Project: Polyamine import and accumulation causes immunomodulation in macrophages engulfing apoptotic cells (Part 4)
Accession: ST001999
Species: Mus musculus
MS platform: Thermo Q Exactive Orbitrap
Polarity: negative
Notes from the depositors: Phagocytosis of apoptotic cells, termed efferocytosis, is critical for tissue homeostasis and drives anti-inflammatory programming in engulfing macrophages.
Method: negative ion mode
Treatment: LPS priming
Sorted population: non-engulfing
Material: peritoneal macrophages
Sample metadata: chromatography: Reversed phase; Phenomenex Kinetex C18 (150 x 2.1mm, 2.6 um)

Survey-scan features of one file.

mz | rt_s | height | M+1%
222.936 | 61 | 1.8e4 | -
156.924 | 61 | 1.2e4 | -
596.863 | 61 | 1.1e4 | -
92.927 | 62 | 3.3e4 | -
149.046 | 62 | 1.8e4 | -
75.027 | 62 | 1.1e4 | -
101.974 | 62 | 8.8e3 | -
117.029 | 62 | 2.1e4 | -
160.051 | 62 | 1.0e4 | -
168.972 | 62 | 2.5e4 | -
248.913 | 62 | 2.4e4 | -
76.957 | 62 | 1.9e4 | -
390.901 | 62 | 9.1e3 | -
116.933 | 63 | 1.8e4 | -
278.905 | 63 | 1.5e4 | -
74.960 | 63 | 5.4e4 | -
186.938 | 63 | 4.6e4 | -
142.948 | 63 | 3.6e4 | -
94.924 | 63 | 2.6e4 | -
226.931 | 63 | 2.2e4 | -
186.113 | 63 | 1.9e4 | -
410.891 | 63 | 1.1e4 | -
156.040 | 63 | 8.8e3 | -
152.938 | 64 | 1.9e4 | -
93.990 | 64 | 1.7e4 | -
158.943 | 64 | 1.5e4 | -
220.913 | 64 | 1.4e4 | -
112.050 | 64 | 1.1e4 | -
118.925 | 64 | 7.3e4 | -
126.996 | 64 | 3.0e4 | -
210.917 | 64 | 2.3e4 | -
136.961 | 64 | 1.4e4 | -
280.920 | 64 | 1.3e4 | -
246.890 | 64 | 1.1e4 | -
155.070 | 64 | 9.8e3 | -
195.991 | 64 | 9.4e3 | -
136.014 | 64 | 9.2e3 | -
154.927 | 65 | 3.4e4 | -
112.981 | 65 | 2.7e4 | -
118.950 | 65 | 2.3e4 | -
100.998 | 65 | 1.8e4 | -
182.922 | 65 | 1.3e4 | -
88.986 | 65 | 9.9e3 | -
198.891 | 65 | 9.7e3 | -
158.938 | 65 | 9.1e3 | -
144.055 | 65 | 9.0e3 | -
116.078 | 65 | 9.0e3 | -
258.942 | 65 | 1.0e5 | -
256.926 | 65 | 4.2e4 | -
324.914 | 65 | 3.3e4 | -
274.885 | 65 | 1.9e4 | -
432.894 | 65 | 1.0e4 | -
108.027 | 65 | 8.6e3 | -
182.988 | 66 | 2.4e4 | -
112.989 | 66 | 2.3e4 | -
176.935 | 66 | 8.7e3 | -
164.963 | 67 | 1.2e4 | -
176.983 | 67 | 6.7e4 | -
180.925 | 67 | 3.8e4 | -
159.893 | 67 | 3.0e4 | -
296.919 | 67 | 2.0e4 | -
116.923 | 67 | 1.9e4 | -
230.955 | 67 | 1.8e4 | -
364.906 | 67 | 1.3e4 | -
103.017 | 67 | 8.7e3 | -
330.942 | 67 | 8.0e3 | -
198.965 | 68 | 9.3e3 | -
230.947 | 69 | 1.6e4 | -
104.034 | 69 | 1.0e4 | -
103.017 | 69 | 8.3e3 | -
164.894 | 69 | 1.8e4 | -
84.950 | 69 | 9.4e3 | -
272.900 | 69 | 9.2e3 | -
294.936 | 69 | 8.3e3 | -
172.993 | 69 | 7.7e3 | -
120.995 | 69 | 6.7e3 | -
283.264 | 70 | 7.4e3 | -
143.006 | 70 | 6.6e3 | -
406.917 | 70 | 6.5e3 | -
206.897 | 70 | 4.3e4 | -
246.897 | 70 | 9.3e3 | -
115.022 | 70 | 7.3e3 | -
143.053 | 70 | 8.2e3 | -
160.891 | 71 | 3.5e4 | -
138.018 | 71 | 1.8e4 | -
270.942 | 71 | 9.8e3 | -
159.084 | 71 | 8.6e3 | -
310.967 | 71 | 8.1e3 | -
131.000 | 71 | 7.4e3 | -
115.000 | 71 | 1.5e4 | -
158.006 | 71 | 8.9e3 | -
153.054 | 71 | 8.3e3 | -
99.027 | 72 | 2.0e4 | -
130.013 | 72 | 7.5e3 | -
113.992 | 72 | 6.4e3 | -
162.959 | 73 | 6.8e4 | -
150.961 | 73 | 2.5e4 | -
127.005 | 73 | 1.7e4 | -
174.946 | 73 | 1.3e4 | -
164.977 | 73 | 1.1e4 | -
